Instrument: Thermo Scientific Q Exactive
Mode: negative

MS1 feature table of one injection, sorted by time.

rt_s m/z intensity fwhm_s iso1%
704 248.198 4.1e4 27 -
704 154.124 3.9e4 15 -
706 130.135 1.3e5 17 -
706 184.153 1.2e5 20 -
706 88.998 6.0e4 17 -
706 212.068 5.6e4 36 -
706 90.046 4.9e4 17 -
706 200.174 4.2e4 10 -
707 378.913 2.0e5 18 -
707 105.004 1.4e5 19 -
707 220.950 1.3e5 26 -
707 567.234 9.5e4 26 -
707 288.054 8.7e4 15 -
707 183.103 7.6e4 204 -
707 566.234 4.3e4 24 -
707 144.027 4.0e4 21 -
707 303.012 3.8e4 45 -
708 116.035 1.7e5 34 -
708 227.087 8.9e4 321 -
708 331.097 6.9e4 17 -
708 379.064 4.6e4 15 -
708 207.031 3.7e4 21 -
710 289.050 2.6e5 39 -
710 114.056 8.0e4 25 -
710 322.144 6.6e4 13 -
710 111.045 4.2e4 16 -
710 152.047 4.2e4 39 -
711 262.123 1.3e5 11 -
711 116.032 1.3e5 14 -
711 88.998 6.3e4 38 -
711 149.047 5.1e4 63 -
713 185.158 2.2e5 16 -
713 120.987 6.7e4 28 -
713 283.998 6.5e4 16 -
713 377.131 5.4e4 10 -
714 184.997 2.2e5 18 -
714 367.028 5.7e4 19 -
714 243.082 4.9e4 40 -
714 392.141 4.5e4 6 -
715 179.038 4.0e5 46 -
715 74.016 5.1e4 37 -
715 115.921 4.2e4 23 -
715 225.027 3.9e4 28 -
717 135.971 8.1e4 114 -
720 140.964 7.6e4 17 -
720 95.010 4.7e4 13 -
721 130.041 1.0e5 19 -
721 116.032 9.6e4 6 -
721 96.985 4.3e4 82 -
724 103.040 1.6e5 6 -
724 116.973 6.7e4 38 -
724 381.107 3.9e4 16 -
725 94.005 7.9e4 75 -
727 76.970 3.1e5 51 -
728 160.025 5.1e4 14 -
728 261.067 4.2e4 30 -
728 202.049 4.0e4 51 -
731 162.068 5.7e4 13 -
733 285.121 5.2e4 15 -
733 368.127 4.2e4 10 -
737 116.032 8.5e4 19 -
737 140.963 8.2e4 19 -
737 94.951 6.1e4 31 -
744 115.051 1.4e5 10 -
752 96.977 1.4e5 75 -
753 101.981 4.3e4 38 -
755 186.104 5.0e4 78 -
756 130.135 1.0e5 41 -
756 270.943 9.2e4 41 -
756 100.986 8.7e4 60 -
756 116.112 7.2e4 48 -
756 95.010 6.3e4 32 -
756 232.979 5.9e4 68 -
756 198.954 5.8e4 43 -
756 173.957 4.7e4 63 -
758 181.010 3.1e5 45 -
758 228.932 1.5e5 37 -
758 141.071 6.9e4 28 -
758 95.010 5.5e4 28 -
758 204.913 5.1e4 29 -
759 106.041 2.3e5 15 -
759 204.971 2.2e5 44 -
759 188.939 1.6e5 40 -
759 140.964 8.0e4 22 -
759 286.974 5.4e4 42 -
759 294.904 4.6e4 37 -
761 154.947 3.0e5 70 -
761 246.981 1.2e5 51 -
761 130.040 1.1e5 19 -
761 143.991 7.7e4 50 -
761 94.951 6.0e4 15 -
761 144.975 5.7e4 45 -
761 88.998 5.6e4 15 -
762 162.960 2.3e5 44 -
764 196.994 1.3e5 70 -
764 223.020 9.8e4 69 -
768 123.989 6.4e4 64 -
768 262.029 4.8e4 19 -
769 118.010 4.3e5 6 -
769 245.997 9.9e4 20 -
769 246.042 7.9e4 16 -
771 118.092 4.2e5 7 -
771 130.040 1.1e5 39 -
771 303.055 1.0e5 17 -
771 140.963 7.9e4 15 -
771 116.032 7.2e4 15 -
771 88.997 6.9e4 32 -
771 327.061 4.0e4 14 -
771 249.016 3.9e4 16 -
772 158.043 3.3e5 19 -
772 202.033 1.8e5 20 -
772 305.079 1.4e5 14 -
772 140.033 6.0e4 19 -
772 113.061 4.5e4 310 -
774 180.051 9.0e4 17 -
774 176.010 7.1e4 19 -
774 353.050 4.9e4 17 -
774 350.123 4.3e4 13 -
774 118.036 4.0e4 14 -
775 272.109 2.1e5 11 -
775 294.013 1.2e5 20 -
775 400.132 1.1e5 14 -
775 293.029 8.2e4 16 -
775 334.064 7.3e4 16 -
775 422.114 7.0e4 16 -
775 341.095 6.9e4 16 -
775 282.057 6.2e4 17 -
775 276.040 5.0e4 20 -
775 149.047 3.8e4 7 -
775 275.065 3.8e4 14 -
776 123.902 3.8e5 40 -
776 88.040 3.2e5 164 -
776 281.073 2.4e5 16 10
776 125.900 1.6e5 26 -
776 168.028 1.4e5 10 -
776 125.899 1.2e5 34 -
776 287.086 9.1e4 9 -
776 174.008 7.8e4 19 -
776 127.897 5.3e4 24 -
776 214.039 4.8e4 17 -
776 275.056 4.3e4 16 -
776 147.947 4.0e4 27 -
776 100.040 3.7e4 24 -
778 102.056 2.8e5 10 -
778 233.992 8.6e4 19 -
778 309.068 7.5e4 9 -
778 303.131 6.8e4 17 -
778 216.019 5.5e4 26 -
778 175.061 5.2e4 19 -
778 300.002 4.9e4 19 -
778 189.077 3.8e4 19 -
779 237.109 4.6e4 14 -
781 292.016 3.0e5 17 -
781 222.036 2.2e5 20 -
781 242.098 1.0e5 28 -
781 278.001 7.8e4 17 -
781 157.051 5.2e4 82 -
781 205.072 4.6e4 19 -
781 89.926 4.5e4 20 -
781 173.045 4.3e4 19 -
782 462.115 2.4e5 6 -
782 197.568 1.8e5 7 -
782 235.954 1.7e5 20 -
782 89.051 7.0e4 46 -
782 135.030 6.9e4 19 -
782 191.056 4.2e4 89 -
782 116.934 3.9e4 43 -
782 220.061 3.9e4 6 -
784 118.093 9.5e4 8 -
785 238.000 3.5e5 4 -
785 538.100 3.5e5 4 -
785 192.911 3.4e5 10 -
785 116.921 9.6e4 16 -
785 112.040 6.8e4 13 -
785 203.056 4.7e4 7 -
785 174.041 4.3e4 10 -
786 144.067 6.9e4 138 -
786 338.855 6.2e4 8 -
786 648.900 5.1e4 7 -
786 141.056 3.9e4 283 -
788 261.835 3.3e5 6 -
788 314.877 3.0e5 7 -
788 97.964 2.7e5 8 -
788 176.917 2.6e5 6 -
788 180.883 1.5e5 6 -
788 98.987 1.3e5 7 -
788 98.924 1.2e5 8 -
788 292.895 1.2e5 6 -
788 254.894 1.2e5 6 -
788 112.999 1.0e5 101 -
788 236.884 9.8e4 6 -
788 185.082 8.5e4 175 -
788 130.034 8.4e4 162 -
788 330.842 8.0e4 7 -
788 177.888 6.9e4 6 -
788 412.844 5.7e4 6 -
788 198.919 5.5e4 6 -
788 409.001 5.2e4 7 -
788 120.938 4.4e4 10 -
788 199.098 3.9e4 209 -
788 100.004 3.7e4 117 -
789 135.895 2.7e5 16 -
789 257.845 2.1e5 6 -
789 492.879 1.2e5 8 -
789 143.916 1.1e5 14 -
789 130.134 9.8e4 10 -
789 141.070 9.2e4 10 -
789 142.051 9.0e4 172 -
789 137.892 8.9e4 13 -
789 95.952 8.6e4 7 -
789 276.842 8.5e4 6 -
789 89.051 7.8e4 10 -
789 232.883 7.5e4 10 -
789 122.022 5.3e4 33 -
789 100.960 4.9e4 7 -
789 81.953 4.7e4 7 -
789 198.927 4.2e4 6 -
789 181.878 4.2e4 6 -
789 128.018 4.0e4 50 -
789 180.942 4.0e4 8 -
791 336.859 4.0e5 10 -
791 129.056 2.9e5 212 15
791 197.885 1.9e5 8 -
791 218.905 1.7e5 10 -
791 456.809 1.6e5 10 -
791 156.927 1.1e5 8 -
791 175.937 9.3e4 8 -
791 198.881 8.2e4 8 -
791 317.828 7.9e4 7 -
791 612.829 7.8e4 8 -
791 528.950 7.2e4 8 -
791 215.010 6.9e4 188 -
791 226.830 5.9e4 7 -
791 155.071 5.4e4 177 -
791 176.933 4.5e4 8 -
791 133.051 4.4e4 118 -
791 236.971 4.3e4 98 -
791 322.830 3.9e4 6 -
792 101.024 3.5e5 191 -
792 283.044 2.0e5 6 -
792 238.892 1.8e5 13 -
792 294.831 1.7e5 6 17
792 320.828 1.6e5 7 -
792 194.891 1.1e5 8 -
792 158.939 1.1e5 27 -
792 253.914 1.1e5 7 -
792 129.019 1.0e5 54 -
792 314.829 8.9e4 10 -
792 318.827 7.8e4 7 -
792 192.948 6.5e4 6 -
792 478.790 6.4e4 10 -
792 316.827 5.6e4 6 -
792 319.828 5.4e4 6 -
792 121.031 5.2e4 26 -
792 201.113 4.8e4 147 -
792 198.884 4.7e4 7 -
792 149.047 4.6e4 27 -
792 576.758 4.2e4 8 -
792 116.044 3.8e4 137 -
794 270.926 3.6e5 6 -
794 166.015 3.0e5 16 -
794 88.988 2.8e5 14 -
794 216.854 2.4e5 6 -
794 260.874 1.3e5 7 -
794 122.025 1.3e5 20 -
794 358.841 1.2e5 7 -
794 218.942 1.2e5 7 -
794 173.009 1.2e5 10 -
794 177.903 8.6e4 7 -
794 270.889 7.7e4 7 -
794 191.020 5.0e4 9 -
794 316.890 4.7e4 6 -
794 137.987 4.4e4 9 -
794 152.918 4.0e4 10 -
795 217.976 2.8e5 6 -
795 196.903 2.7e5 10 -
795 285.002 2.6e5 6 -
795 273.883 2.3e5 6 -
795 200.945 2.1e5 16 -
795 173.986 2.0e5 4 -
795 161.914 1.8e5 6 -
795 116.921 1.7e5 11 -
795 165.019 1.7e5 53 -
795 100.934 1.7e5 7 -
795 132.923 1.6e5 11 -
795 155.976 1.5e5 4 -
795 132.900 1.5e5 14 -
795 196.905 1.4e5 9 -
795 127.051 1.2e5 13 -
795 314.931 1.2e5 10 -
795 237.953 9.9e4 10 -
795 259.982 9.4e4 9 -
795 140.964 9.3e4 46 -
795 156.028 9.2e4 11 -
795 176.895 8.7e4 7 -
795 100.926 8.1e4 24 -
795 113.926 7.8e4 9 -
795 175.025 7.7e4 9 -
795 189.041 7.3e4 6 -
795 274.880 6.9e4 7 -
795 265.011 5.7e4 9 -
795 214.039 5.2e4 6 -
795 249.987 4.8e4 9 -
795 205.072 4.7e4 19 -
795 117.919 4.6e4 9 -
795 202.029 4.3e4 69 -
796 116.035 2.2e5 56 -
796 259.091 9.1e4 7 -
796 116.889 8.6e4 11 -
796 129.039 8.0e4 144 -
796 221.053 7.7e4 17 -
796 167.044 4.8e4 7 -
796 94.951 4.7e4 21 -
796 222.036 4.6e4 16 -
796 181.938 3.8e4 9 -
798 304.135 1.3e5 14 -
798 96.930 1.1e5 11 -
798 292.017 9.7e4 19 -
799 147.030 1.0e5 33 -
799 210.029 6.4e4 17 -
801 104.001 2.6e5 12 -
801 104.069 2.4e5 10 -
801 223.985 1.8e5 12 -
801 74.045 1.4e5 14 -
801 159.971 8.9e4 16 -
801 245.967 6.5e4 17 -
801 200.023 4.3e4 20 -
801 141.960 3.9e4 13 -
802 203.961 9.5e4 14 -
802 130.051 8.4e4 119 -
802 166.036 5.1e4 13 -
802 279.998 4.8e4 16 -
802 372.992 4.3e4 12 -
802 285.987 4.2e4 13 -
802 267.058 4.0e4 14 -
804 278.001 3.6e5 20 -
804 159.066 1.2e5 143 -
804 115.004 8.0e4 49 -
804 203.029 6.2e4 24 -
804 105.032 6.2e4 14 -
804 268.042 5.0e4 16 -
804 191.069 5.0e4 9 -
805 245.076 2.8e5 17 8
805 290.119 2.7e5 16 -
805 144.028 1.4e5 19 -
805 102.020 1.4e5 190 -
805 275.024 4.9e4 16 -
805 159.993 4.3e4 16 -
806 186.038 3.8e5 19 6
806 189.013 3.1e5 14 -
806 208.020 1.5e5 19 -
806 253.042 8.3e4 12 -
806 88.998 7.9e4 46 -
806 132.030 6.2e4 43 -
806 114.020 4.6e4 106 -
808 146.966 4.2e5 19 -
808 300.193 8.1e4 16 -
808 231.982 7.2e4 22 -
808 188.018 7.1e4 20 -
808 202.003 3.8e4 19 -
809 214.049 2.6e5 7 -
809 132.982 1.9e5 107 -
809 158.893 8.7e4 20 -
809 149.047 4.5e4 32 -
811 316.117 3.1e5 9 -
811 240.871 2.3e5 14 -
811 162.893 2.2e5 20 -
811 346.056 1.8e5 14 -
811 237.871 1.7e5 17 -
811 238.870 1.6e5 16 -
811 159.894 1.5e5 17 -
811 160.893 1.5e5 20 -
811 234.872 1.5e5 16 -
811 242.080 1.4e5 9 -
811 156.895 1.4e5 17 -
811 242.873 9.4e4 16 -
811 164.895 8.8e4 19 -
811 161.894 8.6e4 23 -
811 141.070 8.5e4 96 -
811 239.872 8.3e4 17 -
811 130.135 7.7e4 54 -
812 116.035 1.9e5 6 -
812 90.971 1.5e5 42 -
812 171.006 1.3e5 11 -
812 234.976 1.0e5 131 -
812 236.871 8.3e4 14 -
815 223.020 1.1e5 103 -
815 347.040 7.1e4 11 -
815 350.861 5.4e4 52 -
815 290.894 4.0e4 11 -
817 114.934 4.4e5 11 -
817 118.927 2.3e5 13 -
817 407.090 1.7e5 10 -
817 137.024 7.3e4 195 -
819 116.969 8.1e4 35 -
819 194.994 7.6e4 36 -
819 359.125 5.1e4 20 -
819 662.103 4.2e4 14 -
821 194.820 6.4e4 29 -
822 426.023 4.1e4 43 -
